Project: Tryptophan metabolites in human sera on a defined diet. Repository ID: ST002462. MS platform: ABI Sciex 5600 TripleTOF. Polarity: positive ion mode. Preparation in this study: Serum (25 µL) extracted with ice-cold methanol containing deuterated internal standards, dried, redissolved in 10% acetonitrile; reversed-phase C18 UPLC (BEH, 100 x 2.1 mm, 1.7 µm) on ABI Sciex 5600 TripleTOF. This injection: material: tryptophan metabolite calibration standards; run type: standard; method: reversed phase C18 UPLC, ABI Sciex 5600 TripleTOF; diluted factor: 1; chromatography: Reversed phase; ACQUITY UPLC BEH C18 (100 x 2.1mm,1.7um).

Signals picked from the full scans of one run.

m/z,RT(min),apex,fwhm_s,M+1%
83.066,0.58,5.2e1,23,-
145.049,0.62,1.0e2,28,-
125.110,0.62,8.9e1,28,-
72.086,0.62,7.8e1,46,-
148.951,0.65,2.4e2,11,-
200.097,0.65,2.4e2,21,-
144.974,0.65,2.2e2,21,-
217.133,0.65,2.2e2,16,-
125.998,0.65,2.1e2,14,-
354.366,0.65,2.0e2,46,-
141.178,0.65,1.9e2,28,-
445.178,0.65,1.9e2,21,-
149.968,0.65,1.9e2,14,-
162.991,0.65,1.8e2,18,-
201.911,0.65,1.8e2,9,-
154.983,0.65,1.7e2,28,-
201.031,0.65,1.7e2,21,-
383.342,0.65,1.7e2,23,-
104.017,0.65,1.5e2,11,-
111.092,0.65,1.5e2,11,-
123.975,0.65,1.4e2,30,-
148.055,0.65,1.4e2,16,-
234.890,0.65,1.4e2,37,-
182.101,0.65,1.3e2,14,-
327.119,0.65,1.3e2,21,-
191.126,0.65,1.0e2,18,-
147.042,0.65,9.0e1,21,-
167.051,0.65,8.9e1,18,-
119.967,0.65,8.1e1,46,-
176.111,0.65,7.9e1,30,-
168.084,0.65,7.7e1,18,-
384.350,0.69,1.9e2,28,-
183.131,0.69,1.5e2,23,-
278.942,0.69,1.5e2,34,-
221.179,0.69,1.5e2,48,-
143.950,0.69,1.4e2,46,-
371.363,0.69,1.3e2,23,-
223.088,0.69,1.3e2,21,-
453.845,0.69,1.3e2,18,-
279.193,0.69,1.2e2,41,-
120.094,0.69,1.1e2,34,-
151.126,0.69,1.1e2,46,-
127.161,0.69,1.1e2,30,-
171.168,0.69,1.0e2,16,-
202.128,0.69,9.3e1,37,-
134.086,0.69,8.9e1,25,-
217.183,0.69,8.7e1,16,-
200.151,0.69,8.6e1,32,-
157.113,0.69,8.1e1,28,-
188.959,0.69,7.1e1,25,-
137.978,0.69,7.0e1,18,-
167.126,0.69,7.0e1,18,-
148.110,0.69,6.0e1,28,-
108.054,0.69,5.8e1,46,-
105.043,0.69,5.6e1,30,-
133.041,0.69,5.5e1,16,-
177.073,0.69,5.4e1,16,-
245.882,0.73,2.0e2,32,-
175.132,0.73,1.1e2,28,-
211.168,0.73,9.4e1,44,-
293.892,0.73,9.0e1,16,-
357.112,0.73,9.0e1,28,-
210.962,0.73,8.9e1,14,-
153.143,0.73,8.8e1,25,-
172.880,0.73,7.9e1,28,-
166.104,0.73,7.1e1,32,-
139.089,0.73,6.9e1,14,-
163.017,0.73,6.9e1,34,-
137.110,0.73,5.9e1,23,-
128.079,0.77,2.0e2,60,-
212.904,0.77,1.9e2,14,-
367.346,0.77,1.8e2,14,-
235.196,0.77,1.6e2,23,-
116.119,0.77,1.1e2,16,-
234.888,0.77,1.1e2,28,-
100.121,0.77,9.8e1,69,-
263.896,0.81,1.1e2,28,-
138.002,0.85,8.9e1,23,-
108.091,0.92,1.6e2,9,-
70.070,0.92,5.0e1,21,-
128.044,0.96,2.2e2,16,-
247.920,0.96,2.1e2,9,-
207.972,0.96,2.0e2,9,-
181.111,0.96,1.9e2,11,-
192.967,0.96,1.8e2,16,-
172.009,0.96,1.8e2,28,-
235.970,0.96,1.6e2,11,-
146.947,0.96,1.6e2,30,-
243.996,0.96,1.6e2,28,-
163.093,0.96,1.5e2,18,-
234.972,0.96,1.4e2,14,-
281.086,0.96,1.2e2,32,-
331.924,0.96,1.2e2,16,-
124.050,0.96,1.1e2,18,-
111.127,0.96,1.1e2,7,-
105.078,0.96,1.1e2,16,-
159.130,0.96,1.0e2,32,-
107.059,0.96,7.9e1,14,-
166.977,0.96,7.8e1,21,-
87.932,0.96,5.6e1,11,-
128.075,1.00,2.2e2,23,-
218.952,1.00,2.1e2,28,-
223.933,1.00,1.6e2,16,-
290.894,1.00,1.4e2,23,-
140.977,1.00,1.3e2,32,-
242.918,1.00,1.1e2,37,-
114.066,1.00,8.0e1,55,-
56.945,1.00,7.9e1,23,-
156.083,1.00,7.9e1,18,-
95.057,1.00,6.7e1,34,-
165.082,1.00,6.1e1,18,-
161.112,1.00,5.8e1,23,-
150.042,1.04,1.8e2,14,-
84.004,1.04,1.7e2,25,-
176.031,1.04,1.3e2,32,-
74.065,1.04,1.0e2,34,-
155.018,1.04,8.2e1,18,-
160.979,1.08,1.5e2,21,-
297.292,1.08,1.2e2,37,-
71.054,1.08,1.1e2,34,-
84.952,1.08,1.0e2,48,-
367.346,1.08,1.0e2,16,-
94.073,1.08,9.0e1,48,-
137.004,1.08,8.5e1,28,-
131.131,1.08,8.2e1,46,-
111.090,1.08,7.2e1,30,-
79.060,1.08,6.5e1,18,-
73.070,1.08,5.6e1,14,-
81.059,1.08,4.0e1,18,-
116.938,1.11,2.4e2,16,-
147.128,1.11,2.4e2,9,-
111.971,1.11,2.3e2,51,-
203.075,1.11,2.1e2,53,-
90.514,1.11,1.9e2,21,-
271.296,1.11,1.9e2,23,-
276.943,1.11,1.8e2,28,-
183.123,1.11,1.7e2,18,-
169.115,1.11,1.6e2,55,-
179.126,1.11,1.5e2,37,-
230.130,1.11,1.4e2,41,-
369.363,1.11,1.3e2,53,-
371.361,1.11,1.2e2,14,-
133.942,1.11,1.2e2,48,-
211.135,1.11,1.0e2,16,-
130.021,1.11,9.1e1,41,-
142.100,1.11,8.4e1,67,-
180.084,1.11,8.0e1,30,-
173.981,1.11,7.9e1,18,-
144.080,1.11,7.2e1,18,-
113.071,1.11,6.4e1,14,-
133.042,1.11,5.8e1,25,-
132.977,1.15,1.4e2,60,-
56.052,1.15,1.3e2,18,-
153.142,1.15,1.3e2,23,-
242.284,1.15,9.3e1,30,-
172.116,1.15,8.4e1,37,-
132.115,1.15,7.5e1,44,-
102.064,1.15,6.2e1,32,-
136.969,1.27,2.4e2,12,-
118.936,1.27,2.1e2,9,-
194.141,1.27,2.0e2,34,-
162.969,1.27,1.8e2,9,-
327.119,1.27,1.6e2,21,-
86.949,1.27,6.1e1,25,-
254.020,1.34,1.5e2,23,-
230.130,1.38,5.7e1,16,-
189.956,1.42,5.8e1,18,-
225.147,1.46,9.2e1,16,-
185.982,1.46,8.9e1,39,-
133.940,1.46,5.9e1,16,-
354.364,1.54,2.1e2,18,-
200.097,1.54,1.8e2,18,-
220.137,1.54,1.7e2,16,-
131.943,1.54,1.7e2,14,-
278.943,1.54,1.6e2,14,-
215.997,1.54,1.5e2,25,-
173.999,1.54,1.3e2,12,-
170.099,1.54,1.3e2,18,-
281.083,1.54,1.2e2,18,-
234.119,1.54,1.2e2,92,-
172.113,1.54,1.1e2,21,-
132.992,1.54,1.0e2,18,-
185.946,1.54,9.9e1,16,-
466.510,1.54,9.1e1,16,-
229.241,1.54,8.5e1,25,-
237.897,1.54,7.8e1,14,-
237.968,1.54,7.8e1,34,-
115.062,1.54,7.3e1,11,-
191.130,1.54,6.2e1,16,-
130.085,1.54,6.1e1,34,-
179.125,1.54,6.0e1,21,-
185.210,1.54,5.7e1,14,-
176.031,1.54,5.2e1,14,-
143.950,1.57,1.2e2,25,-
141.997,1.57,1.1e2,25,-
270.314,1.57,9.7e1,18,-
221.178,1.57,9.3e1,18,-
93.077,1.57,9.2e1,41,-
166.104,1.57,9.1e1,21,-
234.889,1.57,9.0e1,18,-
68.999,1.57,8.2e1,67,-
158.018,1.57,8.0e1,25,-
177.073,1.57,6.4e1,12,-
172.881,1.57,6.2e1,34,-
204.109,1.57,5.7e1,18,-
200.150,1.57,5.5e1,18,-
70.070,1.57,5.2e1,25,-
57.938,1.57,4.5e1,32,-
85.002,1.57,4.4e1,21,-
211.166,1.61,1.9e2,23,-
188.079,1.61,1.5e2,14,-
224.094,1.61,8.0e1,14,-
137.076,1.65,1.4e2,28,-
154.101,1.65,1.2e2,25,-
56.945,1.65,8.2e1,106,-
73.070,1.65,7.0e1,25,-
122.092,1.65,5.9e1,21,-
81.039,1.65,4.9e1,16,-
271.296,1.69,2.4e2,25,-
260.967,1.69,2.4e2,18,-
187.081,1.69,2.4e2,34,-
111.126,1.69,2.3e2,14,-
245.885,1.69,2.3e2,32,-
105.964,1.69,2.3e2,14,-
184.981,1.69,2.0e2,14,-
185.115,1.69,2.0e2,18,-
112.087,1.69,1.8e2,25,-
104.017,1.69,1.6e2,11,-
171.122,1.69,1.6e2,21,-
169.213,1.69,1.6e2,28,-
150.043,1.69,1.5e2,25,-
383.343,1.69,1.5e2,18,-
135.057,1.69,1.4e2,32,-
199.132,1.69,1.4e2,23,-
151.127,1.69,1.4e2,18,-
143.096,1.69,1.3e2,25,-
139.090,1.69,1.3e2,14,-
137.004,1.69,1.3e2,30,-
153.108,1.69,1.2e2,21,-
96.669,1.69,1.2e2,28,-
137.110,1.69,1.2e2,21,-
133.113,1.69,1.1e2,57,-
202.130,1.69,1.1e2,34,-
199.190,1.69,1.0e2,30,-
105.945,1.69,1.0e2,85,-
297.292,1.69,8.5e1,28,-
327.120,1.69,4.7e1,18,-
183.130,1.80,8.7e1,11,-
95.981,1.80,8.2e1,34,-
53.943,1.80,6.9e1,39,-
356.116,1.84,1.9e2,9,-
188.113,1.84,1.6e2,9,-
125.997,1.84,1.5e2,21,-
128.044,1.84,1.4e2,12,-
155.987,1.84,1.1e2,16,-
178.144,1.84,9.8e1,28,-
135.093,1.84,7.9e1,51,-
102.063,1.84,7.7e1,12,-
180.083,1.84,7.7e1,14,-
190.015,1.84,6.8e1,11,-
259.918,1.84,6.8e1,12,-
175.058,1.84,6.1e1,46,-
200.995,1.84,4.3e1,16,-
367.348,1.88,1.8e2,14,-
169.116,1.88,1.3e2,67,-
354.368,1.88,1.2e2,16,-
75.049,1.88,5.4e1,39,-
101.949,1.92,2.3e2,16,-
83.056,1.92,2.2e2,9,-
108.055,1.92,2.2e2,14,-
130.099,1.92,2.2e2,16,-
110.019,1.92,2.1e2,32,-
121.039,1.92,2.1e2,9,-
197.982,1.92,2.1e2,12,-
385.357,1.92,2.1e2,14,-
239.118,1.92,2.0e2,21,-
235.196,1.92,2.0e2,60,-
101.069,1.92,1.9e2,16,-
115.097,1.92,1.8e2,28,-
127.160,1.92,1.8e2,18,-
186.132,1.92,1.7e2,9,-
171.098,1.92,1.7e2,69,-
124.051,1.92,1.7e2,28,-
156.118,1.92,1.6e2,51,-
131.963,1.92,1.6e2,7,-
150.093,1.92,1.6e2,14,-
171.164,1.92,1.5e2,9,-
105.077,1.92,1.5e2,16,-
270.313,1.92,1.5e2,55,-
86.103,1.92,1.5e2,37,-
155.195,1.92,1.5e2,55,-
186.007,1.92,1.5e2,25,-
273.921,1.92,1.4e2,14,-
265.896,1.92,1.4e2,14,-
152.086,1.92,1.3e2,14,-
138.069,1.92,1.3e2,71,-
85.035,1.92,1.2e2,16,-
174.000,1.92,1.1e2,39,-
107.095,1.92,1.1e2,25,-
144.999,1.92,1.0e2,32,-
107.058,1.92,8.8e1,39,-
160.150,1.92,8.1e1,21,-
137.977,1.92,7.5e1,44,-
84.089,1.92,5.9e1,14,-
128.119,1.96,5.3e1,44,-
464.501,2.03,2.4e2,46,-
239.265,2.03,1.1e2,41,-
200.095,2.03,1.1e2,34,-
242.918,2.03,8.5e1,37,-
81.058,2.03,7.0e1,48,-
129.967,2.03,6.8e1,11,-
122.093,2.03,6.4e1,11,-
176.031,2.03,5.4e1,16,-
209.116,2.07,1.1e2,14,-
257.279,2.07,8.1e1,14,-
227.167,2.07,7.3e1,23,-
192.972,2.07,6.9e1,9,-
227.227,2.07,6.5e1,18,-
189.147,2.07,5.6e1,16,-
79.060,2.07,4.9e1,37,-
159.061,2.07,3.8e1,23,-
126.067,2.11,1.8e2,34,-
219.922,2.11,1.0e2,46,-
179.127,2.11,9.1e1,25,-
146.973,2.11,7.4e1,14,-
141.107,2.11,6.4e1,16,-
123.128,2.11,5.7e1,48,-
118.974,2.11,5.2e1,16,-
271.295,2.15,1.5e2,16,-
157.116,2.15,4.6e1,14,-
383.342,2.19,2.3e2,16,-
127.984,2.19,1.5e2,37,-
234.891,2.19,1.2e2,37,-
237.899,2.19,9.8e1,16,-
72.086,2.19,7.3e1,57,-
97.109,2.19,7.2e1,30,-
88.083,2.19,6.8e1,25,-
83.066,2.19,6.6e1,14,-
74.065,2.19,6.2e1,64,-
203.994,2.19,6.0e1,18,-
341.136,2.23,2.4e2,25,-
313.179,2.23,2.1e2,21,-
297.294,2.23,1.8e2,14,-
369.363,2.23,1.7e2,25,-
210.958,2.23,1.5e2,23,-
381.323,2.23,1.5e2,14,-
188.111,2.23,1.2e2,18,-
193.939,2.23,1.2e2,80,-
213.150,2.23,1.2e2,30,-
177.077,2.23,9.4e1,14,-
314.185,2.23,8.4e1,21,-
167.129,2.23,8.2e1,16,-
165.077,2.23,8.1e1,25,-
163.015,2.23,8.1e1,34,-
201.030,2.23,7.3e1,37,-
175.131,2.23,7.1e1,32,-
239.114,2.26,1.0e2,11,-
99.957,2.26,5.1e1,16,-
99.053,2.30,2.2e2,32,-
128.080,2.30,2.2e2,28,-
220.136,2.30,2.2e2,21,-
466.507,2.30,2.1e2,9,-
193.142,2.30,2.0e2,23,-
217.028,2.30,1.9e2,80,-
191.128,2.30,1.8e2,25,-
464.496,2.30,1.8e2,25,-
140.977,2.30,1.7e2,39,-
221.179,2.30,1.7e2,48,-
320.939,2.30,1.7e2,7,-
213.947,2.30,1.6e2,90,-
215.995,2.30,1.5e2,32,-
84.952,2.30,1.5e2,30,-
281.083,2.30,1.3e2,25,-
160.980,2.30,1.3e2,23,-
156.082,2.30,1.3e2,21,-
279.192,2.30,1.3e2,21,-
114.065,2.30,1.2e2,18,-
137.978,2.30,1.1e2,23,-
237.966,2.30,1.1e2,18,-
155.123,2.30,1.1e2,48,-
224.097,2.30,1.1e2,21,-
210.140,2.30,1.1e2,7,-
125.108,2.30,1.1e2,25,-
206.970,2.30,1.0e2,11,-
158.018,2.30,1.0e2,34,-
166.106,2.30,1.0e2,14,-
168.085,2.30,9.9e1,32,-
116.117,2.30,9.4e1,7,-
133.979,2.30,8.8e1,34,-
181.949,2.30,8.4e1,21,-
181.119,2.30,6.8e1,44,-
187.977,2.30,6.7e1,14,-
95.980,2.30,6.1e1,57,-
143.005,2.34,7.9e1,23,-
199.193,2.34,7.1e1,14,-
273.925,2.38,1.3e2,16,-
185.946,2.38,1.2e2,37,-
173.981,2.38,1.0e2,23,-
197.981,2.38,7.1e1,25,-
181.070,2.38,6.5e1,25,-
